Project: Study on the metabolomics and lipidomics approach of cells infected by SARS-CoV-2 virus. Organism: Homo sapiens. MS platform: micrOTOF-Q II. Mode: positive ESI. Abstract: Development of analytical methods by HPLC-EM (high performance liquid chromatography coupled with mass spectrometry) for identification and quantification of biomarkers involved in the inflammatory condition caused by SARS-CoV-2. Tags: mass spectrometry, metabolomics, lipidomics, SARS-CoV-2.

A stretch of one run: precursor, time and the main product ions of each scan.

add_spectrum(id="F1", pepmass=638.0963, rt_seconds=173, mz_array=[114.0522,132.0638,160.0597,293.0949,294.0968,347.0258], intensity_array=[4.1,12.1,6.7,100.0,11.8,5.0])

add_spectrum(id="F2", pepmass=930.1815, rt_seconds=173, mz_array=[160.0515,293.0945,293.2690,294.8312,295.0105,295.1275,348.0212,556.5075,638.0876,639.1018,639.8536,640.1050,641.1031,642.1118], intensity_array=[23.8,100.0,9.4,8.8,6.1,5.5,24.3,23.8,59.1,18.2,11.0,70.7,22.1,6.6])

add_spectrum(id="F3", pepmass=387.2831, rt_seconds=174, mz_array=[97.0564,102.0378,105.0592,110.0624,124.0103,133.0960,253.1942,271.2030,272.2023,282.0494,289.3538,302.0471,385.2569,387.2842], intensity_array=[5.1,2.3,16.4,10.6,11.9,11.6,16.1,23.2,9.6,8.4,10.6,14.1,12.5,100.0])

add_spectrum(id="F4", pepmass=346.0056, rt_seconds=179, mz_array=[58.8922,84.9476,89.9393,95.0532,97.0705,98.0842,98.9746,99.0842,99.9420,111.0872,112.0984,113.1014,114.0163,115.9858,116.9788,125.0672,127.9750,129.9894,130.9557,136.9661,143.9718,154.0199,157.0832,163.8533,168.0275,171.0126,187.9916,201.9935,258.0226,259.0322,260.0090,260.1137,285.0274,301.2846,302.0186,303.0165], intensity_array=[2.7,3.0,2.7,4.0,13.9,4.2,4.3,6.4,6.4,14.9,42.2,3.9,3.2,3.9,5.6,3.0,3.4,3.4,3.5,3.6,4.6,4.0,3.1,2.0,3.8,3.8,3.0,3.7,18.8,5.0,4.5,3.4,3.4,2.2,100.0,24.9])

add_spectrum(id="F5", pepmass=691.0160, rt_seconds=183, mz_array=[99.0832,113.1310,114.9699,243.9341,285.0189,293.0819,303.0478,344.0106,345.0421,346.0047,347.0226,349.1165,379.0101,408.8215,411.8288,422.9914,453.1375,474.9958,547.0629,574.0083,585.9827,586.0826,601.0101,603.0376,603.5969,604.0215,605.0233,643.0895,643.6262,645.0323,645.9865,647.0247,647.2137,648.0281,649.0021,655.1438], intensity_array=[13.1,13.1,20.5,16.6,21.8,8.3,12.2,33.6,18.8,48.9,38.0,14.4,9.2,7.9,7.9,7.4,10.9,15.3,13.1,13.1,12.2,12.2,12.7,27.1,9.2,34.1,8.7,7.4,6.1,15.3,13.1,100.0,22.3,42.4,22.3,17.9])

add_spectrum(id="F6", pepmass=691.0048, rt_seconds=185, mz_array=[110.0768,270.9565,297.9590,302.0149,344.0212,345.9959,346.1687,347.0278,348.0175,375.0141,389.0521,394.0176,402.1683,407.0121,470.2403,475.9960,485.0132,526.0328,560.0809,571.1750,584.9720,600.8369,601.0212,603.0178,604.0361,604.7753,630.0339,631.0462,647.0187,647.6797,648.0192,648.1851,649.0145,650.1569,688.2883], intensity_array=[18.8,19.3,13.3,15.6,7.3,26.1,7.3,33.0,3.2,17.0,9.2,8.7,10.6,14.2,12.8,19.3,11.9,15.1,20.2,11.5,22.0,4.6,14.2,62.4,21.6,6.0,19.3,2.8,100.0,7.8,38.1,24.3,16.5,2.3,13.3])

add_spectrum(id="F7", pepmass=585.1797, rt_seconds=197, mz_array=[114.0575,132.0650,134.0381,293.0954,294.0977,295.0806,302.0412,331.0257], intensity_array=[3.3,31.2,2.9,100.0,18.4,2.1,2.3,2.5])

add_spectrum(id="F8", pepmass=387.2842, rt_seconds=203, mz_array=[51.9928,109.0622,124.1279,128.9409,183.0069,255.1915,258.1055,271.2030,277.2011,288.9949,292.9962,327.9584,347.0350,370.2804,385.2331,385.7190], intensity_array=[32.4,100.0,13.0,5.8,12.2,6.5,14.4,77.0,8.6,25.2,6.5,13.7,10.8,23.0,15.1,11.5])

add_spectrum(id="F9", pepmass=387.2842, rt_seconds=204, mz_array=[97.0590,107.0798,109.0620,119.0715,123.0684,175.1331,271.1958,290.2315,340.9601,342.0092,354.0125,371.2644,371.3980,385.0849,385.3724,387.2807], intensity_array=[18.7,14.1,40.5,8.4,2.3,12.7,15.1,11.4,10.7,4.0,9.4,12.4,12.0,3.3,8.0,100.0])

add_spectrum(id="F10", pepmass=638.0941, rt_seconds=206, mz_array=[114.0487,132.0625,133.0565,160.0606,293.0968,294.0965,295.1058,296.0957,344.9995,346.0135,347.0179,546.9016], intensity_array=[8.6,16.0,2.8,3.7,100.0,12.4,4.3,2.3,2.0,2.1,6.0,2.2])

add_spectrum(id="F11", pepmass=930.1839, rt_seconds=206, mz_array=[132.0779,133.0100,178.8126,293.0913,294.0847,295.0867,303.0112,304.0255,315.0978,348.0116,349.0251,521.2009,636.7684,639.0893,639.2242,639.3632,639.6686,639.8693,641.1062,642.3663,643.6700,644.4741,672.8018,926.8876], intensity_array=[25.9,7.5,27.9,100.0,35.4,23.1,24.5,32.6,16.3,4.8,17.7,15.6,12.9,52.4,27.9,23.1,6.1,7.5,83.0,15.0,6.8,12.9,15.0,6.8])

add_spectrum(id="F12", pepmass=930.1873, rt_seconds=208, mz_array=[293.1066,294.0878,295.1059,296.1133,316.0673,346.8430,347.3235,348.9145,638.0856,638.3212,639.1121,640.0990,641.1292,691.9705,851.7735], intensity_array=[32.0,17.0,72.6,9.1,24.2,13.1,7.8,9.1,39.9,22.9,43.8,100.0,27.4,19.6,5.9])

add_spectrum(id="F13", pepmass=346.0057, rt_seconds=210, mz_array=[97.0710,98.0811,99.0886,100.9470,102.0563,102.9627,111.0880,111.9928,112.0975,112.9310,113.1004,113.9613,114.9602,116.9826,132.9810,133.9823,134.0429,143.0793,145.9876,158.9480,178.0113,215.8675,256.0287,258.0247,261.0282,284.0121,285.0113,300.0134,302.0183,302.2583,303.0255,304.0227,312.1149,317.0653,324.3624,343.9987], intensity_array=[13.3,4.0,22.7,3.6,3.9,3.8,19.0,4.4,97.8,4.1,11.8,6.6,6.9,7.9,4.9,7.5,3.0,7.1,3.0,3.5,3.9,4.7,5.4,34.7,4.0,5.6,4.3,3.1,100.0,2.6,17.2,4.7,2.9,8.0,4.4,4.0])

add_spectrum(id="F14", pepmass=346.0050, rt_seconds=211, mz_array=[88.0800,95.0549,96.0604,97.0674,98.0819,99.0843,99.9498,101.9519,102.9691,111.0917,112.0976,113.0978,113.9568,114.9631,115.9781,116.9735,128.9830,130.9613,131.9865,132.9415,144.9985,154.0155,156.0939,156.9947,172.0287,214.0360,258.0308,259.0171,299.0484,301.0330,301.8034,302.0214,303.0300,304.2418,331.1493,346.0029], intensity_array=[3.5,4.4,4.6,32.7,22.1,6.5,9.7,5.2,6.0,24.5,88.5,17.1,9.9,4.2,2.0,2.3,5.4,5.7,6.2,7.0,4.5,5.2,8.0,7.0,3.8,4.6,36.4,5.7,3.8,12.5,2.6,100.0,15.7,2.0,3.0,24.4])

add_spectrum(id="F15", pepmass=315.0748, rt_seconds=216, mz_array=[99.0861,212.0640,257.0732,274.1851], intensity_array=[100.0,34.2,81.6,79.0])

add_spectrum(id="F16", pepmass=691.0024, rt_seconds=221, mz_array=[112.0981,113.1027,212.0379,286.9611,288.9645,292.9327,303.0393,334.2585,344.9713,346.0174,347.0163,348.0340,353.9464,381.9413,398.0460,501.0218,514.0493,542.0812,545.0052,573.0267,585.0347,600.6168,601.0306,603.0051,604.0356,605.0378,630.0375,647.0195,648.0075,649.0256,650.0425,651.3228,652.2485,658.2274,659.9645,687.0068], intensity_array=[37.7,90.4,21.0,22.8,35.3,25.8,20.4,13.2,19.2,37.7,56.9,19.8,13.2,14.4,12.0,18.0,18.6,22.2,15.0,14.4,52.1,10.8,11.4,83.3,46.7,25.1,18.0,100.0,80.9,34.7,15.6,11.4,21.0,11.4,15.6,12.6])

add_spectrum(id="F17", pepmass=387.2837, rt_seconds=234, mz_array=[91.0436,97.0593,105.0735,109.0898,117.0633,129.0527,157.9503,159.1314,253.1862,261.8638,264.9459,271.1879,273.0313,323.0471,371.1372,387.2787], intensity_array=[33.1,65.6,27.5,10.0,29.4,21.9,5.0,12.5,25.6,31.9,13.7,31.9,24.4,34.4,27.5,100.0])

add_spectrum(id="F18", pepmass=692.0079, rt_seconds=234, mz_array=[114.0493,141.0965,252.8359,282.9451,302.0259,303.0612,344.0125,346.0074,347.0060,350.9445,360.0135,361.9910,373.0170,400.0299,494.8730,560.0334,573.0866,576.9893,585.0239,589.0237,603.0038,603.5964,604.0049,606.0065,621.0150,630.8898,646.3092,646.8559,647.0215,648.0146,648.1978,648.9843,651.0452,677.9866,690.0286,692.0099], intensity_array=[38.2,22.8,19.1,14.7,48.5,16.9,24.3,24.3,86.8,20.6,26.5,30.2,21.3,31.6,20.6,17.7,18.4,16.2,27.2,17.7,55.9,14.7,26.5,33.8,39.0,27.2,11.0,17.7,100.0,36.8,11.0,33.1,19.1,10.3,27.9,24.3])

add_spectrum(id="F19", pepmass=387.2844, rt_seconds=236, mz_array=[97.0531,97.8624,99.0714,107.0736,109.0553,147.0553,271.2008,301.2806,342.0070,342.2319,347.0317,348.0066], intensity_array=[100.0,20.2,57.0,64.6,21.5,55.7,68.4,64.6,39.2,12.7,46.8,46.8])

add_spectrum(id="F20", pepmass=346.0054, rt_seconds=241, mz_array=[97.0696,97.9635,98.0767,98.9697,99.9501,100.9456,102.0493,102.9664,111.0865,112.0990,113.0982,114.0640,127.9950,131.9670,134.9910,141.0763,143.9586,144.9917,145.9117,145.9860,170.9395,216.0017,230.0244,258.0358,259.2804,259.9989,279.1859,284.0613,287.0046,290.0154,299.0447,300.0329,301.8251,302.0187,303.0173,317.0235], intensity_array=[65.5,6.2,13.7,8.1,6.6,3.1,5.3,7.0,11.5,82.7,20.3,3.0,7.2,7.8,5.6,3.9,5.9,10.6,3.0,11.5,3.3,5.5,3.6,17.9,3.7,6.6,3.6,7.0,6.1,4.4,3.9,7.3,3.1,100.0,32.3,5.3])

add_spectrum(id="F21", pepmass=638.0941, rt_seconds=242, mz_array=[102.0469,132.0631,160.0644,293.0945,294.1011,295.0843,295.1823,346.0283,347.0171,349.0176], intensity_array=[5.9,11.4,6.5,100.0,18.8,2.4,2.3,2.0,10.0,4.2])

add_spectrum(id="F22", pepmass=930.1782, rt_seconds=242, mz_array=[102.1344,293.0886,294.1065,295.0965,348.7532,349.0047,353.8804,477.9478,636.5070,638.0989,639.1251,640.1392,640.3892,641.3067,662.0264,671.7468,677.2269,719.9856,841.2879,860.9053,873.1224], intensity_array=[6.4,100.0,29.8,17.0,8.2,12.9,8.8,9.4,10.5,27.5,28.1,46.2,5.3,14.0,19.9,20.5,4.7,13.5,11.1,11.7,17.0])

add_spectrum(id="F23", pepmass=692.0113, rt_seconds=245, mz_array=[112.0975,113.1212,132.0533,133.0627,158.0967,171.0232,174.9802,254.8534,258.0288,302.0207,311.9945,346.0258,347.0284,349.0046,366.0872,370.7748,374.0252,389.9615,418.8704,478.9715,548.4623,573.0204,580.1042,603.0153,604.0834,604.9993,607.0075,610.7541,630.0353,647.0068,647.1971,647.7318,648.0219,649.9422,689.5475,692.0185], intensity_array=[8.9,21.5,19.3,36.3,17.0,17.8,15.2,7.4,18.2,13.3,10.0,37.0,30.4,27.4,13.7,16.3,13.3,15.9,11.1,15.9,23.0,16.3,13.7,32.6,11.5,8.1,8.5,7.8,17.0,100.0,11.9,11.5,15.2,10.0,8.1,28.5])

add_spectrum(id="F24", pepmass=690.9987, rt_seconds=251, mz_array=[113.0131,132.0591,302.0298,303.1972,304.0329,344.9991,346.0064,347.0232,347.1273,381.0139,381.4332,389.0266,416.9629,445.0520,495.9446,498.0284,538.9005,543.0358,570.6993,572.9940,585.0240,586.0853,602.6877,603.0315,604.0511,605.0433,626.7877,628.5867,630.0147,645.0179,646.0320,647.0148,648.0070,648.9917,650.0152,651.0112], intensity_array=[13.5,22.5,35.4,8.4,19.1,23.6,17.4,10.7,29.2,7.9,16.9,8.4,18.0,19.7,12.4,12.4,9.6,11.8,9.0,15.2,53.4,14.1,9.0,68.6,32.6,27.5,10.7,7.9,21.4,11.2,25.3,100.0,26.4,7.9,12.4,7.9])

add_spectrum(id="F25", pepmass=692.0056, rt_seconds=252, mz_array=[112.0953,132.0592,158.0059,186.7851,293.0929,301.0226,302.0026,303.0222,304.0316,346.0100,346.8656,347.0223,348.0786,349.0302,349.7161,386.0451,392.9483,454.9870,516.8999,525.9535,541.1183,572.9976,584.9971,586.0100,588.9877,591.0065,602.0327,603.0394,604.0421,605.0408,627.9875,631.0187,647.0098,648.0205,676.0701,690.0035], intensity_array=[18.0,18.8,10.5,11.7,13.7,19.1,6.6,25.0,14.5,42.2,6.2,30.9,19.5,16.0,6.2,13.3,15.6,6.2,17.2,6.6,9.8,10.9,11.3,11.3,12.5,12.5,17.6,28.1,8.6,7.4,10.5,14.5,100.0,17.2,10.5,9.8])

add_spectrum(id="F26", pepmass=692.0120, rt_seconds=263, mz_array=[97.0150,112.0996,258.0288,293.0853,303.0064,346.1613,347.0230,348.7079,353.1946,403.9778,462.9925,516.0647,540.5679,541.3302,544.0072,555.0508,560.0946,573.0582,573.7071,586.0727,594.8871,603.0218,603.2682,603.4889,604.0078,605.8630,607.0157,634.9384,646.0012,647.0082,647.4253,648.0300,656.9316,659.4160,690.0105,692.0186], intensity_array=[7.7,27.6,13.3,17.1,19.3,11.0,54.7,5.0,10.5,19.9,9.9,7.7,7.7,11.6,14.4,14.9,13.8,14.9,9.9,16.0,12.7,42.5,22.1,8.8,13.3,9.9,5.5,14.9,13.3,100.0,13.8,40.9,5.5,8.8,5.5,41.4])

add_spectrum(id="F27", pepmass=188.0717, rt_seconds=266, mz_array=[91.0461,97.9508,98.9899,101.9757,102.0469,115.0461,115.1078,117.0528,117.9118,118.0615,128.0321,143.0559,144.0766], intensity_array=[41.7,29.1,11.0,8.2,65.9,50.5,19.8,47.2,7.1,100.0,21.4,26.4,51.1])

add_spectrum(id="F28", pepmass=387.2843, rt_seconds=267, mz_array=[97.0547,108.0516,109.0609,194.0726,252.9671,271.2061,331.7816,351.2627,385.4652,387.2812], intensity_array=[42.9,16.7,14.6,6.9,9.0,8.6,10.3,9.9,2.6,100.0])

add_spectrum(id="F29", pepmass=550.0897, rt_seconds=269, mz_array=[98.0662,99.0898,103.1201,112.0898,113.1107,118.0590,143.9252,170.0551,181.7800,188.0685,302.0157,303.0147,315.0829,331.0076,344.2250,345.7458,346.0097,346.3349,347.0072,348.0065,349.0098,356.8310,363.3570,441.3858,498.4358,537.4248,548.5449], intensity_array=[8.2,21.0,6.2,14.4,25.3,30.3,5.4,11.3,4.7,16.0,58.3,24.1,19.5,13.2,5.4,7.0,100.0,2.3,54.9,12.5,18.3,3.1,4.3,8.9,9.3,3.1,13.6])

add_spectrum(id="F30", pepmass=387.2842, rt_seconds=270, mz_array=[98.0645,101.0491,109.0589,130.0848,130.1622,182.9582,271.2170,338.0116,341.1819,343.0200,385.3274,387.2855], intensity_array=[10.9,10.9,8.9,4.6,12.4,4.9,13.3,6.1,2.3,7.5,2.0,100.0])
